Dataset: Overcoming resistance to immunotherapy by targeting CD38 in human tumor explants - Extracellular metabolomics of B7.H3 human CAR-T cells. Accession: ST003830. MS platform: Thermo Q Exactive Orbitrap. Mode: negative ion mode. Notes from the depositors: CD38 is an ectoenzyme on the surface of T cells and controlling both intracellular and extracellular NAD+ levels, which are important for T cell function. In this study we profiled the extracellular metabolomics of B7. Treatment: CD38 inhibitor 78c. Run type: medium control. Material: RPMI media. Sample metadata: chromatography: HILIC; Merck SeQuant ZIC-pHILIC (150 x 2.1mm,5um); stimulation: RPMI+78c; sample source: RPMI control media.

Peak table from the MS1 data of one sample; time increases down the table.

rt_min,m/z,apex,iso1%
8.20,390.048,2.3e5,-
8.22,409.025,1.9e6,17
8.22,326.091,6.3e5,-
8.22,417.011,4.7e5,-
8.22,336.074,4.6e5,-
8.22,408.028,4.6e5,-
8.22,319.067,4.1e5,-
8.22,372.971,3.5e5,-
8.22,132.030,2.9e5,-
8.22,214.072,2.4e5,-
8.24,362.053,2.4e6,11
8.24,174.012,1.1e6,-
8.24,247.093,1.0e6,-
8.24,330.051,6.9e5,-
8.24,116.983,5.4e5,-
8.24,309.021,5.3e5,-
8.24,290.033,5.1e5,-
8.24,313.020,5.0e5,-
8.24,487.002,4.9e5,-
8.24,455.047,4.7e5,-
8.24,145.062,3.3e5,-
8.24,482.115,2.6e5,-
8.26,243.050,1.2e6,-
8.26,344.976,8.7e5,-
8.26,320.062,8.5e5,-
8.26,462.106,6.5e5,23
8.26,200.067,6.2e5,-
8.26,380.063,2.6e5,-
8.27,345.027,1.3e6,-
8.27,362.986,8.8e5,-
8.27,334.058,7.3e5,-
8.27,368.124,6.5e5,-
8.27,348.080,5.0e5,-
8.27,355.051,4.8e5,-
8.27,198.954,4.7e5,-
8.27,173.082,3.4e5,-
8.27,166.034,3.2e5,-
8.27,377.063,2.7e5,-
8.29,369.121,2.2e6,13
8.29,200.056,2.2e6,10
8.29,96.977,7.9e5,-
8.29,454.120,6.5e5,28
8.29,380.100,5.9e5,-
8.29,480.153,5.9e5,-
8.29,433.079,3.5e5,-
8.29,344.030,3.3e5,-
8.29,272.077,3.2e5,-
8.29,376.050,3.2e5,-
8.29,457.063,3.1e5,-
8.29,202.044,2.8e5,-
8.29,181.062,2.5e5,-
8.31,381.084,1.1e6,-
8.31,370.061,6.5e5,-
8.31,389.072,5.1e5,-
8.31,372.115,4.4e5,-
8.31,249.024,3.3e5,-
8.31,230.067,3.3e5,-
8.31,451.125,3.2e5,-
8.31,309.099,2.9e5,-
8.31,307.112,2.8e5,-
8.31,273.061,2.7e5,-
8.33,245.114,1.4e6,15
8.33,370.140,1.1e6,-
8.33,260.980,8.2e5,-
8.33,363.074,6.0e5,-
8.33,179.018,3.5e5,-
8.33,346.117,3.4e5,-
8.33,170.052,2.9e5,-
8.35,495.115,1.1e6,-
8.35,258.982,8.1e5,-
8.35,391.116,3.4e5,-
8.35,97.004,2.6e5,-
8.35,334.075,2.4e5,-
8.35,543.153,2.4e5,-
8.37,363.022,9.3e5,-
8.37,163.061,7.3e5,-
8.37,271.959,5.1e5,-
8.37,370.014,4.9e5,-
8.37,269.961,4.5e5,-
8.37,372.012,4.3e5,-
8.37,165.019,4.0e5,-
8.37,275.088,2.8e5,-
8.37,494.119,2.6e5,-
8.37,345.074,2.4e5,-
8.37,362.026,2.3e5,-
8.37,206.071,2.3e5,-
8.39,272.943,2.3e6,-
8.39,294.082,6.8e5,-
8.39,114.031,6.0e5,-
8.39,280.977,4.1e5,-
8.39,366.969,3.6e5,-
8.39,475.109,3.4e5,-
8.39,290.990,3.4e5,-
8.39,373.069,3.4e5,-
8.39,252.884,2.8e5,-
8.39,254.881,2.8e5,-
8.41,270.945,2.3e6,-
8.41,207.068,9.0e5,-
8.41,345.103,5.4e5,-
8.41,258.945,5.3e5,-
8.41,282.975,4.5e5,-
8.41,364.971,3.7e5,-
8.41,288.992,3.4e5,-
8.41,247.994,3.3e5,-
8.41,224.762,2.9e5,-
8.41,304.679,2.5e5,-
8.43,284.048,1.1e6,-
8.43,142.917,7.1e5,-
8.43,140.919,6.3e5,-
8.43,331.078,5.0e5,-
8.43,239.030,5.0e5,-
8.43,224.940,4.4e5,-
8.43,122.072,4.3e5,-
8.43,185.056,4.2e5,-
8.43,226.938,4.0e5,-
8.43,208.934,4.0e5,-
8.43,108.045,2.3e5,-
8.45,354.109,2.3e6,-
8.45,212.056,2.1e6,10
8.45,133.014,1.6e6,-
8.45,309.052,1.2e6,-
8.45,128.983,5.8e5,-
8.45,260.943,4.8e5,-
8.45,365.084,4.5e5,-
8.45,158.993,2.8e5,-
8.45,306.678,2.5e5,-
8.47,135.023,1.3e6,-
8.47,178.815,5.0e5,-
8.47,172.072,4.3e5,-
8.47,180.813,3.3e5,-
8.47,176.817,3.3e5,-
8.49,269.013,2.1e6,-
8.49,351.054,9.4e5,-
8.49,268.017,7.0e5,-
8.49,244.966,5.6e5,-
8.49,316.980,3.5e5,-
8.49,266.001,3.5e5,-
8.49,302.682,2.9e5,-
8.50,199.805,2.2e6,-
8.50,160.842,1.6e6,-
8.50,214.956,1.5e6,-
8.50,117.019,1.3e6,-
8.50,134.894,1.1e6,-
8.50,244.948,7.2e5,-
8.50,334.991,7.1e5,-
8.50,222.999,5.6e5,-
8.50,242.950,5.4e5,-
8.50,201.802,5.4e5,-
8.50,246.964,4.7e5,-
8.50,135.020,4.5e5,-
8.50,301.077,4.1e5,-
8.50,157.012,3.6e5,-
8.52,162.839,1.6e6,-
8.52,349.038,1.6e6,-
8.52,216.953,1.3e6,-
8.52,238.007,1.0e6,-
8.52,161.026,9.4e5,-
8.52,321.044,8.7e5,-
8.52,233.047,6.3e5,-
8.52,343.033,6.0e5,-
8.52,132.868,5.5e5,-
8.52,331.088,4.8e5,-
8.52,164.836,4.7e5,-
8.54,299.062,2.6e6,-
8.54,341.018,2.4e6,-
8.54,271.066,1.7e6,-
8.54,163.030,1.5e6,-
8.54,192.988,1.2e6,-
8.54,163.034,9.1e5,-
8.54,184.985,2.6e5,-
8.56,262.061,2.5e6,19
8.56,293.068,1.8e6,-
8.56,266.998,1.4e6,-
8.56,313.023,1.4e6,-
8.56,220.983,1.2e6,-
8.56,317.032,1.1e6,-
8.56,203.036,9.7e5,-
8.56,369.013,8.2e5,-
8.56,189.021,7.3e5,-
8.56,101.004,5.2e5,-
8.56,266.930,4.7e5,-
8.56,76.763,4.6e5,-
8.56,371.028,4.3e5,-
8.56,187.041,3.3e5,-
8.58,315.092,1.9e6,-
8.58,386.089,1.3e6,-
8.58,277.037,1.1e6,-
8.58,419.066,1.0e6,-
8.58,414.084,8.7e5,-
8.58,247.026,7.1e5,-
8.58,176.071,6.9e5,-
8.58,222.980,6.8e5,-
8.58,305.032,6.6e5,-
8.58,325.058,6.1e5,-
8.58,292.072,5.8e5,-
8.58,416.100,4.7e5,-
8.58,413.037,4.7e5,-
8.60,369.121,1.5e6,-
8.60,363.037,1.5e6,-
8.60,447.061,1.3e6,-
